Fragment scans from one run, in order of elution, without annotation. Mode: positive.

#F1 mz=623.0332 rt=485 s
m/z (Th)   RA
=====================
204.9760   8
206.9722   8
269.9270   8
289.9420   14
290.9215   11
291.9392   9
329.9559   8
331.9573   9
351.9595   12
393.9715   21
395.9619   8
413.9741   20
415.9692   15
455.9877   15
457.9716   8
475.9913   23
477.9935   54
540.0032   100
541.0046   17
558.0183   43
559.0181   8
623.0332   90

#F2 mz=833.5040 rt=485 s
m/z (Th)   RA
=====================
146.9806   9
184.0212   6
184.0735   100
185.0784   17
226.9513   5
514.4531   12
515.4481   5
638.4504   14
639.4232   6
639.4508   8
652.5995   9
697.5255   9
698.5235   6
776.5833   6

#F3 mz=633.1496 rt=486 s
m/z (Th)   RA
=====================
168.0622   1
184.0689   1
223.0592   2
224.0594   1
225.0662   1
226.9279   1
226.9550   1
265.2212   1
285.0006   1
286.0178   1
287.0013   1
299.0599   2
300.0673   1
303.0142   1
305.0150   1
329.2404   2
356.0551   1
357.0656   1
361.0134   1
362.0353   1
431.0935   1
633.1500   100

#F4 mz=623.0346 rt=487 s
m/z (Th)   RA
=====================
204.9690   10
285.9576   9
289.9466   10
309.9542   10
311.9494   9
329.9539   9
331.9491   10
333.9487   8
351.9657   9
353.9509   7
373.9615   7
393.9663   23
395.9630   7
413.9851   15
415.9635   14
455.9783   19
475.9939   32
477.9843   44
540.0039   93
541.0006   13
558.0162   38
623.0353   100

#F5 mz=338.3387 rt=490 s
m/z (Th)   RA
=====================
107.0637   5
121.1075   6
135.0091   5
164.1579   7
184.0736   100
185.0558   11
208.2028   8
236.2367   36
264.2647   17

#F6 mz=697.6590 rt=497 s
m/z (Th)   RA
=====================
146.9846   12
184.0405   4
184.0727   36
360.3211   100
361.3230   24
514.4589   30
515.4634   5
638.4506   14

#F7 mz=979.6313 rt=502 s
m/z (Th)   RA
=====================
198.0442   7
224.2389   9
236.2367   65
237.2404   14
252.2694   18
254.2494   12
264.2652   100
265.2705   34
270.9801   8
272.0667   10
282.2766   20
290.0806   18
308.0940   7
474.4691   14
475.4736   11
492.4729   82
493.4724   34
494.4728   14
654.4697   9
654.5245   10
694.5010   7
961.6235   10

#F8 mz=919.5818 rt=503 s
m/z (Th)   RA
=====================
184.0731   5
290.0415   7
297.0824   100
298.0796   11
308.0543   4
319.0656   4
326.0599   11
619.4622   4
919.5743   9

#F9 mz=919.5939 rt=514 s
m/z (Th)   RA
=====================
184.0771   15
201.1715   9
219.1741   9
249.0660   24
259.1674   20
279.0742   37
297.0834   100
298.0900   12
319.0619   10
415.1749   86
416.1743   24
471.2368   54
472.2332   14
527.3066   45
528.2518   9
528.2987   17
564.2436   8
581.2253   16
582.2374   9
619.2655   11
637.2963   11
731.4127   11

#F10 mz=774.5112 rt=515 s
m/z (Th)   RA
=====================
146.9813   16
184.0754   100
185.0707   9
226.9502   6
591.4069   8
591.4504   10
592.4495   6
715.4325   6

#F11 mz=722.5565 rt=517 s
m/z (Th)   RA
=====================
128.0643   3
135.0038   3
143.0920   3
146.9613   2
147.1155   3
158.9659   5
164.9972   3
175.1572   3
184.0714   17
184.8892   4
200.9465   5
216.9245   3
226.9526   4
244.9688   4
310.9319   3
311.8241   3
385.2750   4
386.2639   3
404.7435   4
541.3794   3
542.4700   3
722.5561   100

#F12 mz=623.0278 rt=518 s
m/z (Th)   RA
=====================
125.9919   6
206.9643   7
269.9442   5
287.9352   5
289.9495   7
291.9417   10
311.9448   6
331.9529   12
351.9479   9
371.9658   6
393.9698   24
411.9789   5
413.9783   14
415.9716   11
455.9860   16
475.9904   21
477.9890   35
478.9784   6
539.9974   89
541.0091   9
558.0147   35
623.0320   100

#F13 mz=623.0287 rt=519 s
m/z (Th)   RA
=====================
158.9701   8
204.9756   8
248.9813   6
269.9323   8
289.9465   8
311.9507   12
329.9528   6
331.9480   12
349.9661   8
351.9539   7
393.9660   25
413.9605   13
415.9667   10
455.9483   6
455.9915   13
457.9867   7
475.9922   27
477.9952   38
540.0046   100
540.9797   5
558.0207   28
623.0328   83

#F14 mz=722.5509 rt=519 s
m/z (Th)   RA
=====================
95.0636    7
125.0000   6
135.1234   5
146.9845   15
147.9884   5
184.0735   32
190.1599   6
200.9526   10
207.8189   8
226.9577   10
244.8451   5
244.9830   7
286.9667   5
385.2414   10
385.2717   10
540.4445   6
540.4860   5
541.3722   5
541.4223   13
666.4781   5
685.4855   5
722.5532   100

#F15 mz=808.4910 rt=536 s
m/z (Th)   RA
=====================
120.9766   15
124.9404   16
158.9638   24
164.0046   20
167.9782   68
184.0734   100
185.0709   19
185.9947   26
200.9495   17
226.9531   34
270.9801   19
286.0480   17
327.2285   22
441.1925   22
461.2094   54
469.1005   32
483.1894   20
504.2498   17
506.2527   19
526.1524   21
526.2382   38
527.2401   36

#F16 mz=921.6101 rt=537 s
m/z (Th)   RA
=====================
200.9370   5
217.1189   4
226.9568   5
249.0078   4
249.0322   8
249.0662   26
250.0665   4
271.0403   6
279.0728   42
290.0429   6
297.0831   100
298.0845   4
319.0645   9
320.0605   6
326.0582   12
339.2946   6
448.9167   5
575.5283   4
625.5159   10
782.4235   8
782.4742   7
808.4457   4

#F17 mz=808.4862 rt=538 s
m/z (Th)   RA
=====================
164.0079   5
167.9810   24
184.0760   19
185.9840   13
200.9513   10
216.9276   11
226.9533   13
327.2194   9
347.1525   5
347.1970   15
441.2352   10
461.2006   13
462.2133   5
483.1881   5
504.2536   5
506.2561   9
526.1843   7
526.2560   5
527.2304   5
602.2871   4
765.4462   5
808.4828   100

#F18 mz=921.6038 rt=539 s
m/z (Th)   RA
=====================
135.0048   14
158.9615   8
189.0936   6
216.9218   9
226.9540   12
249.0261   6
249.0670   25
271.0252   7
279.0735   39
295.0705   7
297.0850   100
298.0842   10
301.0668   12
319.0712   10
326.0536   15
625.5227   9
782.4732   8
783.4886   7
784.4630   7
784.5043   6
808.4537   7
921.5980   11

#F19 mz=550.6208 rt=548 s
m/z (Th)   RA
=====================
135.0077   6
142.9430   10
158.9645   5
201.1685   5
212.9963   4
216.9184   6
298.3546   6
496.2316   12
547.4722   7
550.6252   100

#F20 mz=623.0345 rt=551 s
m/z (Th)   RA
=====================
204.9794   12
226.9565   10
245.9304   10
269.9344   8
287.9549   10
311.9342   6
331.9601   11
351.9664   9
373.9718   6
393.9296   8
393.9693   17
413.9733   13
415.9641   19
455.9862   15
475.9682   8
476.9934   7
477.9158   8
477.9866   26
540.0093   100
541.0148   7
558.0167   29
623.0317   45

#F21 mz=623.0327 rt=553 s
m/z (Th)   RA
=====================
226.9396   10
269.9363   13
269.9991   10
287.9450   10
290.9183   15
311.9489   21
331.9489   11
333.9287   12
333.9632   10
351.9664   11
353.9535   10
393.9673   15
413.9798   19
415.9747   16
455.9777   20
475.9848   15
477.9904   51
539.9495   19
540.0084   83
541.0026   12
558.0121   20
623.0352   100

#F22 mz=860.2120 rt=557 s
m/z (Th)   RA
=====================
856.2125   46
857.2084   100
858.2095   74
860.2064   19

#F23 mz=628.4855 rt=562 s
m/z (Th)   RA
=====================
158.9700   20
200.9550   11
216.9240   6
218.9032   7
223.9074   5
226.9502   16
230.9863   7
259.0925   6
356.8262   5
560.3445   6
560.4996   100
561.4549   21
561.5126   48
562.5112   8
580.2366   5
586.4404   7

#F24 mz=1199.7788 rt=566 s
m/z (Th)   RA
=====================
239.0977   2
415.0473   2
563.2109   2
595.3854   6
729.2956   3
732.3975   2
813.5360   2
1197.6732  3
1197.7596  6
1199.7749  100

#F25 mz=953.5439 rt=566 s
m/z (Th)   RA
=====================
149.0637   9
163.1161   12
164.0107   8
205.1254   7
206.0190   14
228.0918   7
290.0427   29
308.0518   13
326.0640   100
415.1697   16
563.2219   52
564.2314   29
619.2879   23
620.2518   14
649.4708   7
675.3307   25
676.3571   9
731.4172   18
732.4320   9
747.4932   7
748.5024   7
771.7672   10

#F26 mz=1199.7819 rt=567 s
m/z (Th)   RA
=====================
226.9489   5
249.0873   3
730.3164   3
808.4568   3
1197.7266  3
1199.7747  100

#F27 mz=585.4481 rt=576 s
m/z (Th)   RA
=====================
132.9935   5
135.0018   13
158.9655   10
175.0354   9
184.8882   4
200.9579   5
216.9309   6
217.9293   4
226.9533   12
256.9239   4
305.2177   4
312.8302   5
383.0092   4
529.3463   5
529.3815   7
530.3783   7
585.4543   100

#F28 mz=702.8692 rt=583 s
m/z (Th)   RA
=====================
158.9650   30
161.0261   5
216.9299   7
226.9502   100
294.9355   12
297.0927   5
362.9250   10
430.9158   5

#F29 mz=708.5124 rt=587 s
m/z (Th)   RA
=====================
200.9523   6
244.9763   6
439.2079   21
495.1439   4
495.2634   100
496.2618   27
497.2579   6
551.3307   83
552.2744   12
552.3206   32
607.3906   61
608.3812   28
609.3945   11
663.4182   20
663.4612   29
664.4574   12
665.4547   5

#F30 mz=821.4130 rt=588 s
m/z (Th)   RA
=====================
685.4335   100
686.4376   41
687.4512   13

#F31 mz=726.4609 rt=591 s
m/z (Th)   RA
=====================
685.4338   100
686.4375   46
687.4384   11

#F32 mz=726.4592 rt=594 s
m/z (Th)   RA
=====================
685.4341   100
686.4387   46
687.4376   14

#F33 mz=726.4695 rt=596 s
m/z (Th)   RA
=====================
685.4355   100
686.4418   42
687.4445   12

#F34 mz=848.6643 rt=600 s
m/z (Th)   RA
=====================
158.9678   8
175.9839   6
178.0206   6
192.9203   5
200.9379   7
216.9252   7
226.9504   53
244.9700   10
312.9593   5
343.2162   7
392.8850   6
396.9730   6
464.2699   6
511.1780   5
518.7598   5
578.1166   5
785.5090   7
848.6676   100

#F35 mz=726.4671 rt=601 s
m/z (Th)   RA
=====================
226.9492   5
685.4353   100
686.4385   44
687.4433   12

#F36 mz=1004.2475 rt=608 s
m/z (Th)   RA
=====================
158.9701   16
226.9491   44
270.9853   7
284.9233   4
294.9439   11
324.8723   4
354.9520   4
356.0898   5
357.0663   9
359.0323   9
362.9268   17
371.0938   5
373.0821   5
374.0955   8
396.8950   5
430.8493   5
430.9186   12
432.0775   5
460.8770   7
566.7576   4
808.4971   5
1004.2521  100

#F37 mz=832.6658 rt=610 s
m/z (Th)   RA
=====================
135.0070   3
158.9636   6
185.9551   2
200.9514   3
216.9205   6
218.9225   4
226.1025   2
226.8969   3
226.9176   4
226.9537   30
235.9962   2
282.2778   3
284.0067   3
294.9462   3
324.9408   3
352.8984   3
355.9591   3
362.9270   2
433.9996   2
650.5126   2
693.5510   3
832.6706   100

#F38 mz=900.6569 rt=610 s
m/z (Th)   RA
=====================
135.0025   9
154.1346   7
158.9628   16
200.9514   11
216.9212   14
226.9126   11
226.9512   72
270.9706   8
294.9427   6
362.9398   6
420.8929   8
430.9101   7
647.5215   8
766.4955   7
832.3987   6
832.5713   14
832.6734   100
833.6384   42
833.6768   41
834.5901   7
834.6826   17
835.6934   8

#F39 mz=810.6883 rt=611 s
m/z (Th)   RA
=====================
134.9986   9
158.9582   11
200.9469   14
226.8798   7
226.9265   7
226.9528   18
252.2758   16
264.2342   17
264.2690   100
265.2671   15
270.9774   20
282.2823   17
283.2912   7
336.9221   13
342.8721   8
474.9346   7
612.5991   12
630.6232   16
806.6342   8
807.6522   8
808.4861   8
808.5996   9

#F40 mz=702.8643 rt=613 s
m/z (Th)   RA
=====================
158.9649   44
226.8709   4
226.9501   100
227.9547   10
228.9462   5
294.9316   11
362.8631   5
362.9147   8
430.9262   4

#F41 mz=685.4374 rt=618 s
m/z (Th)   RA
=====================
140.0717   5
158.9615   5
175.0349   6
200.9577   7
208.8879   5
216.8807   5
216.9219   12
218.9138   6
226.9552   14
276.9131   6
299.0638   5
349.2147   5
359.0180   7
617.5262   18
618.4813   8
619.5148   6
685.4362   100

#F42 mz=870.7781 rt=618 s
m/z (Th)   RA
=====================
123.1190   6
132.9837   6
135.0016   5
158.9612   22
184.0694   5
193.0032   5
200.9597   15
226.9513   100
256.9581   8
268.9587   8
270.9622   5
324.8919   7
362.9261   19
410.8650   5
430.8794   7
430.9352   10
458.9103   6
460.8629   7
474.9553   8
498.8849   5
700.9285   5
806.6396   6

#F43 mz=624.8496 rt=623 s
m/z (Th)   RA
=====================
135.0060   4
158.9622   20
216.9191   26
218.8905   4
218.9182   4
226.9501   24
290.9207   4
393.9798   4
415.9822   4
455.9930   5
539.9610   7
540.0035   21
622.0234   100
623.0367   19

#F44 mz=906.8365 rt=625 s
m/z (Th)   RA
=====================
158.9667   9
226.9504   100
294.9380   15
362.9193   28
430.9105   22
498.9038   10
836.6050   10
836.6553   12
837.6481   8

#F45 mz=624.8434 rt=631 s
m/z (Th)   RA
=====================
158.9639   25
169.0419   5
200.9491   5
216.9256   28
218.9171   7
226.9504   53
237.2252   5
237.2503   8
271.9781   5
294.9388   6
321.1518   5
351.0326   5
455.9795   7
475.9983   5
477.9944   15
478.9848   5
539.9876   19
558.0185   5
621.8964   11
622.0257   100
622.8996   6
623.0432   33

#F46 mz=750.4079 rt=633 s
m/z (Th)   RA
=====================
135.0034   7
158.9639   6
216.9231   10
226.9543   7
270.9738   15
680.6112   4
693.3432   4
709.3792   100
710.3810   45
711.3796   60
712.3901   18
713.3138   5
713.3791   4

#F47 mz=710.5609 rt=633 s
m/z (Th)   RA
=====================
135.0001   7
158.9547   8
162.0534   6
200.9482   21
218.9245   9
226.9459   10
227.9555   7
233.0285   5
282.2667   5
306.9652   5
315.0008   7
362.9273   6
379.1324   7
440.9434   8
552.3325   7
642.5774   100
643.4689   9
643.5311   13
643.5756   38
644.5699   11

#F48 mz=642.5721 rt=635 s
m/z (Th)   RA
=====================
132.9864   4
135.0077   3
158.9683   4
176.0677   4
200.9554   5
226.9529   3
367.0759   2
373.2282   3
642.5777   100

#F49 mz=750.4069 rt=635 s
m/z (Th)   RA
=====================
135.0053   25
158.9665   9
184.0787   5
202.9922   4
226.9505   27
270.9778   17
342.8684   5
616.5664   17
617.5675   5
673.5238   5
709.2181   6
709.2487   7
709.3795   100
710.2192   6
710.3598   37
711.3029   18
711.3746   51
712.2795   5
712.3436   10
712.3763   17
750.4143   10

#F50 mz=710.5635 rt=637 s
m/z (Th)   RA
=====================
200.9515   16
216.9263   8
226.9564   9
244.9797   7
270.9796   4
336.9175   5
642.4108   4
642.5768   100
643.4130   5
643.4871   13
643.5345   17
643.5881   31
644.5457   8
644.6086   10
708.1550   5

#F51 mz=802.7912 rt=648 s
m/z (Th)   RA
=====================
134.9979   18
158.9113   5
158.9672   19
162.0540   8
200.9530   9
211.0330   6
216.9215   6
226.9541   100
227.9497   6
243.9432   5
244.9855   6
256.9122   6
262.9453   5
270.9785   19
294.9347   5
324.8936   16
362.9271   12
392.8854   13
430.9151   7
446.6848   6

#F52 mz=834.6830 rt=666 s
m/z (Th)   RA
=====================
158.9621   11
176.0684   5
226.9504   100
294.9410   7
295.9448   5
362.9198   19
430.8760   5
430.9154   10
498.8963   4
834.6840   27

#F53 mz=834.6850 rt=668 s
m/z (Th)   RA
=====================
158.0135   4
158.9636   23
226.9519   100
235.0096   4
270.9816   7
292.9584   5
294.9388   12
302.9169   4
314.9942   5
327.1686   4
362.9224   29
422.9413   4
430.9010   13
498.9096   5
766.4724   4
834.6796   35

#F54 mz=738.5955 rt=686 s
m/z (Th)   RA
=====================
200.9560   10
226.9524   16
227.9335   8
244.9450   5
294.9390   6
301.2071   6
484.9646   6
670.4891   8
670.6118   100
671.3975   5
671.5233   9
671.6106   47
672.5017   6
672.6166   15

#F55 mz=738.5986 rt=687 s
m/z (Th)   RA
=====================
135.1182   9
158.9581   9
226.9278   5
226.9550   33
265.9718   4
270.9856   5
323.1451   4
333.0255   6
339.0241   5
362.9396   5
484.9280   4
670.3574   4
670.4863   8
670.5446   26
670.6123   100
671.0409   6
671.5010   6
671.6141   37
672.6066   10
674.6025   6

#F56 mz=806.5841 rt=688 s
m/z (Th)   RA
=====================
158.9674   17
173.0616   5
184.0802   5
226.9568   31
243.9334   7
270.9758   7
294.9455   5
367.0985   5
488.7848   5
670.4601   6
670.6184   100
671.4955   5
671.6098   48
672.6129   11

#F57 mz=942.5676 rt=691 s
m/z (Th)   RA
=====================
135.0053   6
158.9344   6
158.9667   21
226.9487   100
270.9706   7
294.9401   10
295.1993   5
301.2028   4
362.9255   11
420.9757   4
465.9702   5
468.9987   5
670.6131   13
671.6177   6

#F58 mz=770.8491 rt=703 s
m/z (Th)   RA
=====================
158.9653   25
226.9507   100
227.9520   4
294.9398   6
362.9229   14
430.9100   8

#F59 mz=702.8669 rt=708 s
m/z (Th)   RA
=====================
158.9650   29
226.9514   100
294.9391   12
362.9229   9

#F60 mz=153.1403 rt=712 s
m/z (Th)   RA
=====================
96.0826    6
98.0914    9
125.1148   6
153.1396   100

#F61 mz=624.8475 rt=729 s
m/z (Th)   RA
=====================
135.0020   5
158.9666   21
200.9502   24
216.9221   20
218.9211   9
226.9526   26
270.9871   5
329.9576   4
393.9759   5
475.9169   4
477.9989   8
540.0125   18
541.0078   4
558.0311   5
621.8886   4
622.0314   100
623.0278   21

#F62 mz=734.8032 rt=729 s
m/z (Th)   RA
=====================
120.9706   10
135.0015   8
158.9652   45
184.0696   5
200.9532   22
216.9250   11
226.9514   100
228.9580   5
243.9465   24
260.9374   5
270.9710   6
290.9680   5
294.9391   6
324.8892   6
325.9201   5
328.2662   5
361.9689   4
362.9294   7
396.9239   4
439.8791   5

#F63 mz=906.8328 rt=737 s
m/z (Th)   RA
=====================
158.9644   8
226.9505   100
227.9577   6
228.9586   5
294.9403   6
297.0813   5
362.9257   32
430.9184   34
431.9197   5
498.9185   7
566.8763   5
603.5283   6
634.8842   6

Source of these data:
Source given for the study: animalia
Acquired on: maXis
Preparation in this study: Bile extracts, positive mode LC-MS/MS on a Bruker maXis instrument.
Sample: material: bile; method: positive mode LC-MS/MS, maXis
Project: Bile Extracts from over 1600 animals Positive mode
